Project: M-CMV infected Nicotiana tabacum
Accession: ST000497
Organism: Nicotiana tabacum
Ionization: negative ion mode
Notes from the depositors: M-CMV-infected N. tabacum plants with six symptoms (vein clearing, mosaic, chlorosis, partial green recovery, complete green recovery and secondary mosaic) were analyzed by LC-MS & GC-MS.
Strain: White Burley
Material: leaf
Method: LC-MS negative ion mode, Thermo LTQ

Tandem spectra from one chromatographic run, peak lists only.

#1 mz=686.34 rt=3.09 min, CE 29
610.40 | 3; 654.29 | 100; 655.29 | 35

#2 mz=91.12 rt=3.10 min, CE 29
70.95 | 100

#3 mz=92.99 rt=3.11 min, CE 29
71.96 | 1; 73.93 | 1; 90.04 | 1; 92.70 | 100

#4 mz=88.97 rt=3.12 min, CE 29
74.02 | 1; 88.69 | 100

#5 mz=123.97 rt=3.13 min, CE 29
59.79 | 6; 61.83 | 100; 79.10 | 19; 79.82 | 61; 91.98 | 7; 92.92 | 6; 103.85 | 12; 104.93 | 24; 105.86 | 9; 123.84 | 70

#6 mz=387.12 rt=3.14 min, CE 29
130.89 | 3; 142.92 | 13; 158.85 | 8; 160.81 | 100; 178.88 | 53; 189.00 | 4; 207.07 | 58; 224.55 | 7; 225.16 | 37; 328.66 | 3

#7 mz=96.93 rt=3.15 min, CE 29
52.70 | 3; 96.77 | 100

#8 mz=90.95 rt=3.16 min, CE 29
74.92 | 1; 77.03 | 1; 90.77 | 100

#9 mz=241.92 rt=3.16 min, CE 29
224.87 | 100; 225.95 | 5

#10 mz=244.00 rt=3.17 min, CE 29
226.08 | 13; 226.87 | 100; 227.92 | 6

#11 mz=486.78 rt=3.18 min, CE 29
225.00 | 4; 226.99 | 3; 241.98 | 100; 242.94 | 14; 243.89 | 57; 367.14 | 2; 368.13 | 4; 377.09 | 4; 378.07 | 6; 468.08 | 2

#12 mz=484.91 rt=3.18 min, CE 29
224.81 | 4; 241.98 | 100; 366.08 | 7; 375.98 | 11; 376.97 | 2; 466.16 | 4

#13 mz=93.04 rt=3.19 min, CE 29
73.04 | 1; 73.88 | 1; 74.88 | 1; 92.75 | 100

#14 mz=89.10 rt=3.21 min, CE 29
74.90 | 1; 76.03 | 1; 88.86 | 100

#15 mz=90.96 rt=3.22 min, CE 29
72.92 | 1; 90.76 | 100

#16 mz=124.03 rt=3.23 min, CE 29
61.19 | 11; 61.80 | 100; 79.67 | 88; 90.76 | 4; 91.67 | 5; 92.82 | 7; 96.63 | 4; 103.71 | 21; 104.84 | 39; 123.82 | 68

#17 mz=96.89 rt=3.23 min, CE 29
52.76 | 3; 96.81 | 100

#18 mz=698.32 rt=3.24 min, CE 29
666.31 | 100; 667.34 | 33

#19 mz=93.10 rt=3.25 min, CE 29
90.91 | 100

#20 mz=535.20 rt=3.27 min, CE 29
373.01 | 100; 503.20 | 15

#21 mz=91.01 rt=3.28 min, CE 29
72.95 | 1; 90.82 | 100

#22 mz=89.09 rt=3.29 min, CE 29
74.90 | 1; 88.80 | 100

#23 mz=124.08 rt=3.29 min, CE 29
59.82 | 5; 61.68 | 100; 79.65 | 65; 90.74 | 9; 91.67 | 12; 92.84 | 5; 103.81 | 5; 104.82 | 33; 105.82 | 6; 123.85 | 72

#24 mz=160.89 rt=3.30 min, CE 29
72.83 | 23; 88.84 | 29; 96.74 | 15; 100.85 | 40; 112.93 | 34; 116.77 | 100; 130.86 | 68; 132.88 | 48; 142.94 | 14; 160.96 | 23

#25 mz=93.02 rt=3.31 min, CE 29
92.74 | 100

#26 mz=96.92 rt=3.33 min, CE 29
52.71 | 3; 96.76 | 100

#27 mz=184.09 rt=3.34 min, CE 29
88.89 | 71; 123.80 | 24; 138.97 | 78; 139.95 | 39; 140.91 | 63; 145.92 | 59; 155.04 | 25; 164.90 | 100; 165.99 | 91; 184.38 | 23

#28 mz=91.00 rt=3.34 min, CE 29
72.96 | 1; 89.11 | 1; 90.76 | 100

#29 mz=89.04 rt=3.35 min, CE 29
87.96 | 20; 88.79 | 100

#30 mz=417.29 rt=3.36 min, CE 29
124.93 | 12; 172.92 | 83; 173.88 | 4; 186.92 | 100; 188.02 | 9; 247.12 | 95; 248.07 | 9; 261.04 | 97; 262.20 | 13
